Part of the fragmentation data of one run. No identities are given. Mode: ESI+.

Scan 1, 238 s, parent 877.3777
> 50 %: 293.1462 / 859.3687 | 15–50 %: 860.3546 / 137.0618 / 417.1447 / 860.4116 / 565.2076 / 441.2024 / 167.0676 / 875.3783 / 593.2051 / 294.1470 / 308.0692 / 115.0857

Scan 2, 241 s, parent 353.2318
> 50 %: 353.2310 | 4–15 %: 145.0995 / 210.1501 / 337.2068 / 304.1905 / 261.1836 / 259.0162 / 295.2172 / 312.2578 / 236.8288 / 287.9483 / 319.2303 / 128.0732 / 194.1109

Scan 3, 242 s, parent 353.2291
> 50 %: 353.2296 | 4–15 %: 321.0153 / 335.1969 / 351.2249 / 229.1363 / 287.9330 / 209.0700 / 298.7284 / 335.0519 / 154.1240 / 303.1571 / 297.9910 / 251.0624 / 296.0470

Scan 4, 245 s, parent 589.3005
> 50 %: 343.1678 / 589.3060 | 15–50 %: 464.2190 / 465.2249 / 344.1628 / 466.2267 / 346.1933 / 333.1830 | 4–15 %: 467.2359 / 343.1263 / 435.9756 / 198.1291 / 393.2188 / 283.1462

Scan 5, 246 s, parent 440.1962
> 50 %: 177.0552 | 15–50 %: 145.0273 / 178.0579 / 325.1072 | 4–15 %: 307.0969 / 293.0820 / 176.1514 / 235.0959 / 102.0626 / 175.1461 / 251.0598 / 326.0835 / 287.0981 / 145.0067

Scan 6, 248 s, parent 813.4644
> 50 %: 457.3651 / 813.4676 | 15–50 %: 439.3653 / 141.0200 / 633.3981 / 135.1201 / 440.3476 / 651.4228 / 159.0302 / 445.0742 | 4–15 %: 194.1626 / 761.2686 / 522.0560 / 422.3423

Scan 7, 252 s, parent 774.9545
> 50 %: 89.0585 / 133.0849 / 177.1164 / 221.1386 | 15–50 %: 124.0812 / 87.0437 / 131.0718 / 166.0913 / 265.1695 / 309.1864 / 177.0557 / 199.1267 / 102.0687 / 155.0984

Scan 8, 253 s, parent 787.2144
> 50 %: 133.0848 / 89.0581 / 177.1105 | 15–50 %: 243.1501 / 124.0799 / 221.1418 / 190.1239 / 210.1141 / 146.0965 / 199.1243 / 237.1379 / 397.2419 / 747.6752 | 4–15 %: 232.1281

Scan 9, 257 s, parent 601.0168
> 50 %: 133.0855 / 89.0587 / 177.1111 / 124.0805 | 15–50 %: 146.0936 / 102.0662 / 221.1378 / 80.0538 / 155.0987 / 188.1021 / 168.1067 / 144.0767 / 87.0429 / 166.0916

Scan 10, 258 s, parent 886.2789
> 50 %: 89.0585 / 177.1124 / 133.0858 | 15–50 %: 102.0646 / 243.1498 / 221.1370 / 124.0780 / 117.0907 / 199.1245 / 142.0975 / 168.1087 | 4–15 %: 265.1647 / 87.0424 / 115.0779

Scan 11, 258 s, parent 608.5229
> 50 %: 133.0853 / 89.0586 / 177.1107 | 15–50 %: 102.0669 / 146.0927 / 124.0797 / 155.0988 / 199.1246 / 221.1380 / 80.0534 / 87.0428 / 168.1057 / 166.0888 | 4–15 %: 188.1018

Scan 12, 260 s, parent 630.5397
> 50 %: 133.0847 / 89.0585 / 177.1105 | 15–50 %: 146.0923 / 102.0667 / 124.0792 / 221.1369 / 155.0980 / 168.1062 / 199.1242 / 87.0425 / 80.0534 | 4–15 %: 188.1010 / 166.0880

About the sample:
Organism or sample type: Homo sapiens
Mass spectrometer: impact
This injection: extract: ethanol-water (9:1); time: day 0; method: C18 reverse phase, ESI positive, Maxis Impact HD; clinical group: healthy; material: feces
Study: Malawi Legume Study
Tags: Stool, metabolomics
